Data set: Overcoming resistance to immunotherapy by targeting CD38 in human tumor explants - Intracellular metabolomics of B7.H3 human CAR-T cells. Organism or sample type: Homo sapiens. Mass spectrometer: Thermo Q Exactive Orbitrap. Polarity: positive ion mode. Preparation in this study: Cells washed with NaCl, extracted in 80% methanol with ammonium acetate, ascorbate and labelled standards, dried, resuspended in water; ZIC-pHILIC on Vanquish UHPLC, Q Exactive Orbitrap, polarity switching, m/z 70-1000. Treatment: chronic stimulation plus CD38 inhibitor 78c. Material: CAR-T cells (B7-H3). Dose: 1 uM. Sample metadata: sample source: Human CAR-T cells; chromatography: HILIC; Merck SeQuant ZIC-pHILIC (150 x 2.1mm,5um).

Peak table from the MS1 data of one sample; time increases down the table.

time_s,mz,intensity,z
940,119.082,2.1e6,1
956,187.144,3.3e5,-
972,351.938,2.8e5,-
974,236.124,3.4e5,-
987,176.103,1.9e6,1
1002,261.121,4.4e5,-
1007,128.954,2.5e6,-
1016,244.933,2.7e5,-
1018,163.072,1.9e6,-
1018,164.103,7.5e5,1
1026,374.904,4.2e5,-
1032,148.061,5.8e5,-
1034,200.201,1.9e6,1
1034,184.206,3.7e5,-
1034,230.212,3.3e5,-
1034,220.183,2.8e5,-
1036,74.097,1.5e6,1
1036,75.055,6.9e5,-
1037,88.076,1.7e6,1
1038,239.139,1.5e6,-
1038,144.928,7.8e5,-
1038,149.024,7.7e5,-
1038,392.288,3.7e5,-
1038,165.079,3.3e5,-
1038,197.017,2.7e5,-
1040,155.107,3.3e5,-
1041,198.001,2.7e5,-
1043,391.285,1.2e6,-
1043,148.061,9.0e5,-
1043,322.911,3.5e5,-
1044,374.904,4.9e5,-
1044,105.066,4.1e5,-
1044,109.101,4.1e5,-
1046,143.040,9.1e5,-
1046,269.061,5.6e5,-
1046,244.933,3.0e5,-
1046,241.155,2.8e5,-
1046,296.926,2.7e5,-
1049,88.076,1.1e6,-
1053,135.077,1.1e6,1
1054,166.085,6.1e5,-
1055,147.077,3.5e5,-
1059,250.178,3.0e5,-
1060,194.115,1.3e6,1
1060,191.084,3.1e5,-
1068,853.793,4.7e5,-
1068,168.938,3.4e5,-
1068,817.722,3.1e5,-
1068,937.776,2.8e5,-
1068,442.902,2.7e5,-
1069,128.947,1.5e6,-
1069,678.770,4.3e5,-
1069,603.821,4.1e5,-
1069,625.789,4.0e5,-
1069,488.870,3.7e5,-
1069,168.953,3.5e5,-
1069,687.802,2.8e5,-
1069,667.794,2.7e5,-
1070,822.795,2.3e6,1
1070,354.896,2.3e6,-
1070,906.777,2.0e6,-
1070,276.914,1.9e6,-
1070,884.795,1.7e6,-
1070,698.766,1.2e6,-
1070,234.930,9.6e5,-
1070,128.963,9.0e5,-
1070,274.926,8.1e5,-
1070,234.928,7.4e5,-
1070,128.945,7.2e5,-
1070,791.794,6.3e5,-
1070,487.869,5.7e5,-
1070,581.838,5.3e5,-
1070,128.966,5.0e5,-
1070,623.829,4.9e5,-
1070,169.980,4.9e5,-
1070,488.843,4.6e5,-
1070,106.972,4.4e5,-
1070,593.832,4.1e5,-
1070,253.932,3.9e5,-
1070,320.904,3.8e5,-
1070,910.722,3.8e5,-
1070,866.759,3.7e5,-
1070,634.820,3.5e5,-
1070,959.757,3.3e5,-
1070,637.796,3.2e5,-
1070,895.785,3.2e5,-
1070,510.852,3.0e5,-
1070,870.703,2.7e5,-
1071,398.886,2.0e6,-
1071,236.922,1.9e6,-
1071,811.804,8.5e5,-
1071,718.803,6.6e5,-
1071,802.785,4.3e5,-
1071,717.834,4.1e5,-
1071,549.870,3.7e5,-
1071,917.767,3.2e5,-
1073,605.793,4.5e5,-
1073,340.865,3.7e5,-
1073,848.720,2.7e5,-
1074,342.886,1.3e6,-
1074,128.993,1.3e6,-
1074,610.866,1.0e6,-
1074,749.802,5.7e5,-
1074,656.803,5.4e5,-
1074,932.703,5.1e5,-
1074,875.776,4.9e5,-
1074,729.794,4.7e5,-
1074,102.974,4.4e5,-
1074,990.759,3.8e5,-
1074,739.815,3.6e5,-
1074,248.931,3.4e5,-
1074,539.847,3.3e5,-
1074,842.802,3.2e5,-
1074,601.848,3.1e5,-
1074,317.916,3.0e5,-
1074,572.807,2.9e5,-
1074,594.833,2.7e5,-
1075,782.776,2.2e6,-
1075,720.776,2.1e6,1
1075,800.813,2.0e6,1
1075,764.739,1.7e6,-
1075,694.848,1.4e6,-
1075,844.776,1.0e6,-
1075,826.740,1.0e6,-
1075,778.831,9.9e5,-
1075,464.859,8.1e5,-
1075,358.918,6.6e5,-
1075,769.811,5.3e5,-
1075,696.821,4.9e5,-
1075,866.727,4.7e5,-
1075,643.839,4.6e5,-
1075,954.685,4.1e5,-
1075,813.776,3.6e5,-
1075,950.739,3.4e5,-
1075,561.829,3.2e5,-
1075,210.943,3.1e5,-
1075,862.811,2.8e5,-
1075,674.838,2.7e5,-
1076,234.077,2.1e6,-
1076,804.759,1.8e6,1
1076,242.284,1.8e6,1
1076,760.794,1.7e6,-
1076,742.758,1.2e6,-
1076,212.033,9.9e5,-
1076,928.759,9.5e5,-
1076,968.778,8.4e5,-
1076,833.786,6.6e5,-
1076,541.820,5.7e5,-
1076,864.785,5.6e5,-
1076,168.939,4.7e5,-
1076,292.921,4.1e5,-
1076,727.821,4.1e5,-
1076,142.967,3.7e5,-
1076,550.838,3.5e5,-
1076,519.839,3.5e5,-
1076,731.754,3.2e5,-
1076,615.815,3.2e5,-
1076,104.008,3.1e5,-
1076,711.757,2.8e5,-
1076,823.298,2.8e5,-
1076,793.766,2.6e5,-
1076,186.957,2.6e5,-
1077,738.813,2.5e6,-
1077,425.868,6.9e5,-
1077,169.950,6.8e5,-
1077,780.803,6.5e5,-
1077,170.950,5.8e5,-
1077,612.838,5.8e5,-
1077,685.829,5.7e5,-
1077,707.811,5.3e5,-
1077,665.821,4.7e5,-
1077,645.812,3.8e5,-
1077,771.784,3.6e5,-
1077,784.737,3.5e5,-
1077,466.842,3.5e5,-
1077,855.766,2.8e5,-
1078,128.915,1.1e6,-
1078,128.972,3.8e5,-
1079,128.937,5.8e5,-
1079,426.869,3.4e5,-
1081,886.766,3.1e5,-
1083,140.972,4.9e5,-
1084,180.964,4.7e5,-
1084,286.928,3.0e5,-
1089,105.043,2.2e6,-
1091,78.956,8.7e5,-
1093,356.856,1.8e6,1
1093,132.102,1.8e6,-
1093,396.849,1.2e6,1
1093,462.821,8.7e5,-
1093,334.874,5.9e5,-
1093,502.814,4.9e5,-
1093,568.785,4.8e5,-
1093,224.913,4.2e5,-
1093,418.857,3.9e5,-
1093,268.902,3.7e5,-
1093,502.839,2.6e5,-
1095,184.920,2.2e6,-
1095,440.839,3.7e5,-
1097,78.956,1.8e6,-
1098,372.830,9.8e5,-
1098,412.823,7.5e5,-
1098,478.795,5.7e5,-
1098,518.788,3.0e5,-
1098,584.760,2.7e5,-
1099,266.866,2.1e6,-
1099,306.858,1.5e6,-
1099,428.797,4.4e5,-
1099,494.769,4.1e5,-
1099,268.864,3.0e5,-
1100,200.894,9.0e5,-
1102,388.804,5.7e5,-
1103,176.876,2.3e6,-
1103,94.930,1.5e6,-
1103,282.840,1.1e6,-
1103,178.874,4.6e5,-
1103,216.868,3.4e5,-
1104,322.832,8.6e5,-
1104,404.778,3.0e5,-
1105,210.090,4.7e5,1
1105,298.814,3.6e5,-
1105,338.806,3.4e5,-
1105,194.118,3.4e5,-
1114,88.076,1.4e6,-
1114,74.097,1.1e6,-
1114,81.045,3.2e5,-
1118,98.071,1.7e6,-
1123,124.087,1.9e6,-
1123,446.847,1.8e6,-
1123,356.856,1.4e6,-
1123,200.201,1.3e6,-
1123,396.849,1.2e6,-
1123,144.982,1.1e6,1
1123,486.840,9.9e5,-
1123,146.165,9.9e5,1
1123,152.048,8.2e5,-
1123,552.812,8.0e5,-
1123,202.181,7.7e5,1
1123,462.821,6.6e5,-
1123,146.154,6.4e5,1
1123,228.196,6.2e5,1
1123,208.939,6.0e5,-
1123,402.883,5.8e5,-
1123,194.116,5.3e5,-
1123,318.900,5.2e5,-
1123,424.865,5.1e5,-
1123,144.139,5.1e5,-
1123,502.814,4.4e5,-
1123,568.786,4.1e5,-
1123,314.903,3.5e5,-
1123,486.866,3.5e5,-
1123,142.123,3.4e5,-
1123,184.206,3.4e5,1
1123,125.071,3.3e5,-
1123,155.107,3.0e5,1
1123,187.144,3.0e5,-
1123,170.118,3.0e5,-
1123,128.144,3.0e5,-
1123,216.196,2.9e5,-
1123,169.134,2.8e5,-
1123,230.212,2.8e5,-
1123,290.269,2.7e5,-
1123,146.081,2.6e5,-
1123,218.212,2.6e5,-
1128,168.139,4.8e5,-
1128,109.101,3.9e5,-
1129,88.076,1.0e6,-
1137,171.149,2.9e5,-
1139,149.024,6.6e5,-
1143,98.072,8.8e5,-
1151,98.071,4.9e5,-
1156,114.092,1.6e6,-
1156,128.107,3.5e5,-
1159,343.145,7.7e5,2
1159,123.041,5.0e5,1
1162,98.071,1.2e6,-
1162,168.946,1.2e6,-
1176,194.118,3.3e5,-
1180,123.041,8.2e5,1
1180,98.071,5.5e5,-
1180,139.018,3.4e5,-
1180,164.067,3.3e5,-
1180,97.992,2.6e5,-
1183,133.106,3.5e5,-
1190,168.069,2.6e5,-
1191,284.197,2.7e5,-
1193,143.040,1.6e6,-
1193,214.091,7.4e5,1
1193,197.017,4.5e5,-
1193,375.938,2.7e5,1
1195,239.139,1.6e6,1
1195,351.938,4.7e5,1
1195,273.961,2.8e5,-
1196,114.092,1.9e6,1
1196,104.071,1.1e6,1
1196,374.904,7.5e5,-
1196,119.040,4.8e5,-
1196,296.926,4.2e5,-
1196,261.121,3.7e5,-
1196,194.118,3.6e5,-
1196,241.155,3.0e5,-
1196,297.960,2.9e5,-
1199,190.108,4.9e5,-
